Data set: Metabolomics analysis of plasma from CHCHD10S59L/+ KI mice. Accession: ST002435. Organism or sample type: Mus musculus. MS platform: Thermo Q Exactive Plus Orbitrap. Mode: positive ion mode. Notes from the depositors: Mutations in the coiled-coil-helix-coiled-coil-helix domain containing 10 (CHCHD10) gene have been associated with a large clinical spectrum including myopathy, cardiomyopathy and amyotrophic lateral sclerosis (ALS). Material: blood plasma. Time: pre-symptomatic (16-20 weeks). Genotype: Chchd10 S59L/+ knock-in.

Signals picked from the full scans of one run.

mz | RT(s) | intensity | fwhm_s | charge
185.129 | 655 | 1.6e6 | 5 | 1
83.061 | 656 | 1.1e6 | 9 | -
144.982 | 656 | 7.3e5 | 5 | -
229.119 | 657 | 1.5e6 | 5 | 1
614.348 | 657 | 9.0e5 | 3 | 2
192.062 | 657 | 1.8e6 | 34 | -
153.033 | 657 | 2.0e6 | 64 | -
152.039 | 657 | 6.8e5 | 70 | -
228.135 | 657 | 6.6e5 | 2 | 1
114.055 | 658 | 9.2e5 | 2 | -
550.315 | 658 | 8.3e5 | 3 | -
113.071 | 658 | 7.7e5 | 9 | -
83.061 | 659 | 9.6e5 | 3 | -
693.171 | 659 | 9.6e5 | 3 | 1
257.036 | 659 | 3.3e6 | 4 | 1
566.310 | 659 | 1.1e6 | 8 | 1
258.145 | 659 | 9.0e5 | 3 | -
482.252 | 659 | 6.0e5 | 3 | -
614.310 | 659 | 5.2e5 | 10 | 1
455.126 | 659 | 2.4e6 | 4 | 1
285.057 | 660 | 1.9e6 | 6 | -
74.061 | 660 | 1.1e6 | 6 | -
220.082 | 660 | 9.4e5 | 3 | -
61.040 | 660 | 7.1e5 | 4 | -
312.028 | 660 | 6.1e5 | 7 | -
234.098 | 660 | 1.5e6 | 22 | -
249.108 | 660 | 1.2e6 | 6 | -
434.161 | 660 | 1.1e6 | 6 | -
260.125 | 660 | 1.0e6 | 4 | -
281.080 | 660 | 9.1e5 | 5 | -
471.113 | 660 | 1.4e6 | 3 | 1
130.050 | 660 | 1.2e6 | 6 | -
487.077 | 660 | 8.1e5 | 2 | -
130.074 | 660 | 6.6e5 | 5 | -
273.108 | 660 | 5.3e5 | 10 | -
129.020 | 660 | 5.2e5 | 54 | -
74.024 | 660 | 2.2e6 | 6 | -
147.077 | 660 | 1.5e6 | 7 | -
114.055 | 660 | 1.5e6 | 5 | -
75.027 | 660 | 1.3e6 | 3 | -
282.076 | 660 | 7.9e5 | 5 | -
88.040 | 660 | 5.0e5 | 5 | -
229.155 | 661 | 3.4e6 | 49 | 1
99.092 | 661 | 1.4e6 | 4 | -
564.294 | 661 | 7.8e5 | 5 | 1
131.090 | 661 | 6.4e5 | 203 | -
257.062 | 661 | 5.9e5 | 6 | -
337.161 | 661 | 5.3e5 | 4 | -
240.061 | 661 | 4.8e5 | 4 | -
150.030 | 661 | 5.5e5 | 4 | -
146.045 | 661 | 4.9e5 | 3 | -
778.161 | 661 | 5.3e5 | 4 | -
201.124 | 661 | 1.3e6 | 3 | -
564.091 | 661 | 5.5e5 | 5 | -
172.080 | 662 | 1.5e6 | 5 | -
291.119 | 662 | 1.3e6 | 13 | -
190.085 | 662 | 1.2e6 | 6 | -
277.105 | 662 | 8.9e5 | 5 | -
800.131 | 662 | 1.0e6 | 3 | 1
217.168 | 662 | 6.5e5 | 5 | -
560.090 | 662 | 5.4e5 | 6 | -
348.021 | 663 | 6.5e5 | 3 | -
293.098 | 663 | 5.9e5 | 6 | 1
498.356 | 663 | 5.0e5 | 3 | -
130.017 | 664 | 5.2e5 | 62 | -
84.045 | 664 | 7.2e5 | 16 | -
294.130 | 664 | 4.8e5 | 5 | -
74.061 | 664 | 7.4e5 | 135 | -
174.076 | 665 | 7.3e5 | 60 | -
173.092 | 665 | 1.8e6 | 18 | 1
152.036 | 665 | 1.7e6 | 90 | -
336.192 | 665 | 7.3e5 | 3 | -
411.022 | 665 | 5.9e5 | 9 | 1
708.040 | 665 | 5.6e5 | 5 | -
141.959 | 665 | 1.1e6 | 8 | -
691.013 | 665 | 1.1e6 | 6 | 1
113.964 | 665 | 8.1e5 | 9 | -
300.025 | 665 | 5.4e5 | 8 | -
131.082 | 666 | 1.0e6 | 4 | -
74.097 | 666 | 6.1e5 | 5 | -
114.092 | 666 | 5.8e5 | 20 | -
61.040 | 666 | 7.3e5 | 36 | -
146.980 | 666 | 7.0e5 | 4 | -
83.061 | 667 | 1.4e6 | 28 | -
592.326 | 668 | 1.0e6 | 12 | 1
568.325 | 669 | 7.9e5 | 7 | -
384.215 | 670 | 1.3e6 | 4 | 1
590.310 | 671 | 1.6e6 | 13 | -
205.082 | 674 | 1.3e6 | 6 | 1
591.313 | 675 | 5.3e5 | 13 | -
283.141 | 677 | 5.8e5 | 4 | 1
244.166 | 677 | 8.4e5 | 5 | 1
468.237 | 678 | 7.4e5 | 3 | 1
568.326 | 679 | 1.7e6 | 5 | 1
440.242 | 680 | 1.2e6 | 5 | 1
480.236 | 681 | 1.1e6 | 4 | 1
604.408 | 681 | 8.7e5 | 3 | 1
198.087 | 681 | 7.1e5 | 5 | 1
74.097 | 683 | 7.2e5 | 18 | -
217.155 | 683 | 9.4e5 | 4 | 1
